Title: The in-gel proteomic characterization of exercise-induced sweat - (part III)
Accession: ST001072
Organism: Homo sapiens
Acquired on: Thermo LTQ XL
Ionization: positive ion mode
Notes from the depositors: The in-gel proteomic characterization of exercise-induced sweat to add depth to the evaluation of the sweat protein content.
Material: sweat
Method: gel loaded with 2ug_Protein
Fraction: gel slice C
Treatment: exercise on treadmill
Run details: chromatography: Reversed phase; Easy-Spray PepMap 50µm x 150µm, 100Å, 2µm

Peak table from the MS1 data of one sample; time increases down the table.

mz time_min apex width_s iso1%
881.898 37.94 8.1e4 27 -
758.464 38.03 2.7e6 25 37
1104.557 38.03 2.2e5 17 -
780.447 38.03 1.9e5 33 -
627.852 38.03 1.5e5 17 83
874.145 38.12 8.4e5 33 80
873.895 38.12 5.5e5 25 159
843.390 38.12 1.9e5 32 -
877.398 38.12 1.3e5 32 74
1031.511 38.12 9.6e4 33 119
964.663 38.23 3.5e5 88 7
877.899 38.23 2.7e5 27 13
877.649 38.23 2.7e5 40 77
729.882 38.23 1.9e5 21 -
729.631 38.23 1.8e5 21 -
1204.243 38.23 1.3e5 42 -
730.132 38.23 7.6e4 21 -
1172.528 38.36 1.7e6 28 -
824.860 38.36 5.3e5 22 -
964.262 38.36 4.8e5 51 16
964.463 38.36 4.3e5 44 -
839.693 38.36 3.2e5 30 -
964.062 38.36 3.0e5 44 49
839.192 38.36 1.9e5 30 47
682.810 38.36 1.7e5 28 92
835.689 38.36 1.6e5 30 146
839.443 38.47 3.3e5 30 60
835.939 38.47 2.8e5 30 53
770.323 38.47 1.3e5 22 -
687.708 38.47 1.2e5 37 -
992.259 38.47 8.4e4 36 -
833.413 38.47 7.6e4 42 48
964.862 38.59 2.6e5 75 -
729.380 38.59 2.0e5 44 -
733.719 39.11 9.7e4 38 -
994.862 39.11 9.6e4 61 -
1007.454 39.25 1.1e5 38 153
717.363 39.25 1.1e5 30 118
831.941 39.37 1.1e6 28 62
831.690 39.37 6.5e5 37 154
687.040 39.37 2.7e5 28 121
827.435 39.37 1.1e5 20 78
1001.534 39.37 1.1e5 29 60
827.686 39.37 1.1e5 20 50
997.451 39.48 2.2e6 29 154
835.695 39.48 1.4e6 29 -
835.444 39.48 1.3e6 29 81
835.194 39.48 7.3e5 29 75
1163.593 39.48 5.3e5 29 54
1002.122 39.48 4.8e5 29 149
780.400 39.48 1.8e5 29 79
1559.793 39.48 1.7e5 29 85
1137.286 39.48 1.6e5 29 -
1008.542 39.48 1.6e5 29 103
1431.550 39.48 1.4e5 29 59
831.190 39.48 1.4e5 37 -
1113.590 39.48 1.2e5 21 29
1113.924 39.48 1.2e5 21 -
582.300 39.48 1.1e5 29 68
1137.035 39.48 1.1e5 29 123
1137.787 39.48 9.4e4 45 -
914.379 39.48 9.2e4 29 114
716.278 39.48 9.2e4 29 66
1391.704 39.48 9.2e4 29 76
1495.672 39.48 9.2e4 29 122
692.047 39.48 8.9e4 21 -
1114.258 39.48 8.0e4 29 -
888.622 39.72 1.8e5 30 -
888.823 39.72 1.4e5 30 -
888.421 39.72 1.3e5 39 -
740.853 39.72 7.6e4 47 -
822.370 39.86 2.6e5 39 -
866.424 39.86 1.5e5 32 42
829.379 39.86 1.1e5 53 -
889.022 39.86 7.8e4 62 -
907.987 39.99 1.6e5 32 89
837.675 40.13 1.5e5 32 -
870.397 40.26 5.4e5 33 11
870.146 40.26 5.0e5 33 63
869.896 40.26 2.6e5 33 -
870.898 40.26 2.5e5 33 -
873.650 40.26 2.2e5 33 -
873.899 40.26 2.0e5 33 -
1031.511 40.26 1.1e5 33 122
873.400 40.26 9.5e4 33 -
1088.842 40.40 1.4e5 24 188
868.439 40.54 8.1e5 25 -
692.046 40.54 2.6e5 33 -
872.442 40.54 1.1e5 65 -
832.438 40.81 3.1e5 32 -
832.689 40.81 2.1e5 41 -
949.133 40.81 1.5e5 25 -
948.465 40.81 1.3e5 25 -
832.939 40.81 1.1e5 32 -
1025.042 40.81 9.8e4 32 -
657.583 40.95 7.9e4 25 -
891.973 41.08 9.4e4 25 81
748.091 41.22 1.9e5 25 -
665.329 41.22 1.7e5 33 139
850.915 41.36 5.5e5 33 -
850.664 41.36 5.3e5 33 69
850.414 41.36 3.0e5 25 66
964.549 41.75 2.2e5 31 49
482.778 41.75 2.1e5 31 44
582.302 41.75 1.9e5 31 37
1415.555 41.75 1.5e5 40 63
738.454 41.75 9.4e4 31 44
906.381 41.75 8.3e4 31 109
867.496 41.75 7.9e4 48 -
625.369 41.75 7.8e4 31 -
992.119 41.88 1.3e6 40 147
1163.593 41.88 4.0e5 40 59
996.790 41.88 3.1e5 31 182
780.400 41.88 1.9e5 40 83
1559.794 41.88 1.7e5 40 87
1284.515 41.88 8.1e4 40 72
846.916 42.02 5.8e5 32 8
846.666 42.02 5.6e5 32 72
846.415 42.02 2.8e5 32 72
784.361 42.02 1.4e5 32 42
994.436 42.43 9.6e4 25 139
1024.274 42.56 8.6e4 33 -
802.773 42.98 1.4e5 25 -
905.065 42.98 9.1e4 74 -
904.864 42.98 8.8e4 25 -
964.466 42.98 7.4e4 33 -
673.583 43.26 1.0e6 32 58
897.441 43.26 8.2e5 24 131
673.332 43.26 7.2e5 32 122
769.921 43.26 2.8e5 32 71
876.333 43.26 1.7e5 24 40
787.386 43.26 1.4e5 32 78
1039.396 43.26 1.3e5 24 50
826.462 43.26 1.1e5 32 101
1140.582 43.26 9.3e4 32 51
676.870 43.26 8.5e4 24 59
576.743 43.26 7.8e4 24 61
726.404 43.26 7.8e4 24 74
1253.666 43.26 7.5e4 24 56
864.425 43.38 1.3e5 24 23
901.865 43.66 2.7e5 25 -
902.065 43.66 2.5e5 25 -
901.665 43.66 2.2e5 25 -
902.266 43.66 2.1e5 25 -
1027.909 43.80 5.8e5 25 119
987.930 43.80 1.8e5 25 127
968.809 43.93 1.4e5 25 -
930.150 44.21 3.3e5 26 108
929.983 44.21 1.7e5 42 199
1116.179 44.21 1.1e5 74 -
1115.979 44.21 9.5e4 34 -
1116.378 44.21 7.4e4 74 -
861.427 44.36 1.3e5 34 100
869.960 44.36 7.6e4 25 -
1291.637 44.36 7.5e4 25 147
669.584 44.63 3.3e5 32 54
892.109 44.63 3.3e5 32 145
1165.533 44.63 3.2e5 40 66
669.834 44.63 3.1e5 32 -
669.333 44.63 1.9e5 32 41
769.920 44.63 1.2e5 40 87
1278.617 44.63 1.2e5 31 69
860.337 44.63 8.1e4 32 48
701.324 44.63 7.7e4 31 48
820.394 44.76 2.7e6 31 94
362.170 44.76 1.4e5 31 19
713.346 44.76 1.3e5 31 71
831.384 44.76 1.0e5 31 93
961.477 44.76 9.7e4 31 62
927.485 44.89 9.3e5 32 90
927.318 44.89 6.0e5 32 163
1112.981 44.89 4.1e5 32 -
1113.181 44.89 3.5e5 32 -
1112.780 44.89 2.6e5 40 32
1112.581 44.89 2.3e5 24 -
930.650 44.89 2.0e5 91 -
927.151 44.89 1.9e5 40 -
930.817 44.89 1.4e5 91 -
1146.563 45.44 7.6e5 24 126
764.711 45.44 7.6e4 49 113
845.407 45.58 9.0e5 33 137
846.409 45.58 6.3e5 33 6
928.317 45.58 2.0e5 40 -
928.484 45.58 1.1e5 81 -
847.075 45.58 9.8e4 24 -
850.413 45.58 8.1e4 33 40
894.428 45.71 2.4e5 24 139
1113.379 45.71 2.1e5 40 -
1113.580 45.71 1.2e5 73 -
831.434 45.85 1.7e6 32 -
832.101 45.85 4.1e5 24 -
397.280 45.85 1.8e5 24 -
510.363 45.85 1.1e5 24 -
1154.084 45.85 1.0e5 24 -
922.208 45.85 1.0e5 48 70
1064.355 46.40 8.6e4 25 -
1064.555 46.40 8.3e4 50 -
840.075 46.81 1.7e6 32 135
844.747 46.81 7.5e4 32 156
812.396 47.63 1.8e6 23 95
1149.538 47.63 4.3e5 23 58
1262.622 47.63 1.6e5 23 -
362.170 47.63 1.5e5 23 -
961.476 47.63 1.5e5 23 48
701.324 47.63 1.2e5 23 -
705.348 47.63 9.1e4 23 -
475.254 47.63 8.7e4 23 -
1427.878 48.73 1.4e5 25 90
1427.627 48.73 9.3e4 25 170
1423.880 49.69 1.9e5 25 27
1424.381 49.69 1.4e5 25 -
1423.629 49.69 1.2e5 25 122
563.376 56.75 3.1e5 45 32
541.394 56.75 1.1e5 51 30
599.436 58.35 3.3e6 21 -
407.300 58.35 1.8e5 42 -
465.341 58.35 8.9e4 51 -
621.417 59.78 7.7e4 68 30
